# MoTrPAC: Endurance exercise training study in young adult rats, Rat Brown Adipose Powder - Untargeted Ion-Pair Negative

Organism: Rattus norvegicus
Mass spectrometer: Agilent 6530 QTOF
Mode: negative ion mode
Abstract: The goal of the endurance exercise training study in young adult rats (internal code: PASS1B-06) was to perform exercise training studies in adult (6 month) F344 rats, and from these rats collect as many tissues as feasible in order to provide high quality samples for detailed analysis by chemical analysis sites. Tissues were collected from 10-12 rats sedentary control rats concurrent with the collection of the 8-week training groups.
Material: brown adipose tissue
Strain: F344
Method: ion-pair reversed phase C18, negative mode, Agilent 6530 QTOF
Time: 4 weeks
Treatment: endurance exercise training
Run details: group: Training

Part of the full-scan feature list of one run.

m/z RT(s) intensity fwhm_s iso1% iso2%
59.015 18 2.4e4 10 - -
310.203 18 1.7e4 6 18 -
116.929 59 1.2e4 21 - -
201.025 61 4.3e4 4 22 14
143.991 61 1.2e4 3 - -
59.015 64 6.2e4 11 - -
501.994 64 2.6e4 6 - -
405.011 64 2.1e4 9 16 -
569.022 64 1.9e4 12 17 -
762.981 66 1.8e5 9 21 29
696.951 66 1.7e5 6 18 32
860.961 66 1.4e5 6 22 36
794.930 66 1.0e5 6 21 42
926.992 66 7.8e4 6 - -
434.960 66 7.5e4 6 11 25
336.981 66 6.7e4 5 11 17
974.915 66 6.1e4 6 31 53
1122.952 66 5.1e4 6 43 56
1138.926 66 4.8e4 6 42 57
584.996 66 4.5e4 9 - -
532.940 66 4.4e4 6 16 35
239.001 66 3.9e4 5 7 9
630.919 66 3.4e4 6 15 44
1154.901 66 3.3e4 6 - -
1072.895 66 3.1e4 6 37 61
990.890 66 2.6e4 6 31 66
1156.903 66 2.0e4 6 - -
728.900 66 1.8e4 6 - -
908.885 66 1.7e4 6 21 65
1170.876 66 1.5e4 6 - -
450.934 66 1.3e4 6 - -
141.021 67 3.9e5 5 - -
582.996 67 2.4e5 6 - -
598.971 67 2.3e5 6 16 24
680.976 67 2.3e5 6 17 27
403.011 67 2.1e5 6 - -
500.991 67 1.9e5 6 - -
418.986 67 1.8e5 6 12 16
778.956 67 1.8e5 6 20 33
321.006 67 1.5e5 5 9 -
516.965 67 1.4e5 6 14 25
614.945 67 1.3e5 6 15 32
844.987 67 1.1e5 6 24 30
876.935 67 1.1e5 6 23 42
942.966 67 1.0e5 6 27 37
958.941 67 9.9e4 6 27 43
1040.946 67 7.8e4 6 34 43
712.925 67 7.6e4 6 18 37
1024.971 67 6.9e4 6 33 38
1056.921 67 5.9e4 6 35 57
892.910 67 5.5e4 6 24 48
156.996 67 5.3e4 5 5 9
1106.977 67 4.3e4 6 36 37
810.905 67 3.8e4 6 20 46
502.990 67 3.3e4 6 18 -
1188.980 67 2.4e4 6 45 -
352.954 67 1.4e4 6 - -
1088.870 67 1.1e4 5 - -
1050.952 70 1.1e4 10 - -
156.991 71 2.8e4 4 - -
980.014 72 3.9e4 6 24 -
217.003 72 1.8e4 4 - -
220.119 73 1.0e5 4 - -
146.082 73 3.5e4 4 - -
145.062 74 8.1e4 4 8 -
316.117 74 5.1e4 4 - -
179.056 74 3.9e4 4 - -
285.113 74 2.8e4 3 - -
214.049 74 2.6e4 4 - -
104.036 74 2.6e4 4 - -
242.080 74 2.2e4 4 7 -
477.222 74 2.0e4 4 - -
239.078 74 1.7e4 4 - -
131.047 74 1.4e4 3 - -
325.126 74 1.1e4 7 15 -
410.128 75 1.1e5 3 15 12
792.244 75 2.9e4 3 - -
917.259 75 1.9e4 3 - -
402.165 75 1.8e4 4 - -
542.216 75 1.7e4 4 - -
535.142 75 1.2e4 4 - -
381.110 76 1.5e5 6 13 6
631.139 76 7.9e4 5 - -
756.153 76 7.1e4 5 - -
660.157 76 4.4e4 4 - -
506.124 76 3.2e4 7 - -
785.172 76 2.9e4 4 - -
910.186 76 2.7e4 3 30 -
1035.200 76 2.2e4 3 - -
1160.215 76 2.2e4 3 35 -
589.092 76 1.9e4 4 18 18
758.151 76 1.5e4 4 - -
714.107 76 1.3e4 4 - -
633.136 76 1.2e4 5 - -
124.008 76 4.8e5 7 3 4
249.022 76 2.3e5 6 7 10
499.052 76 2.0e5 4 14 20
874.095 76 1.5e5 4 26 39
749.081 76 1.5e5 4 19 31
624.066 76 1.2e5 4 18 28
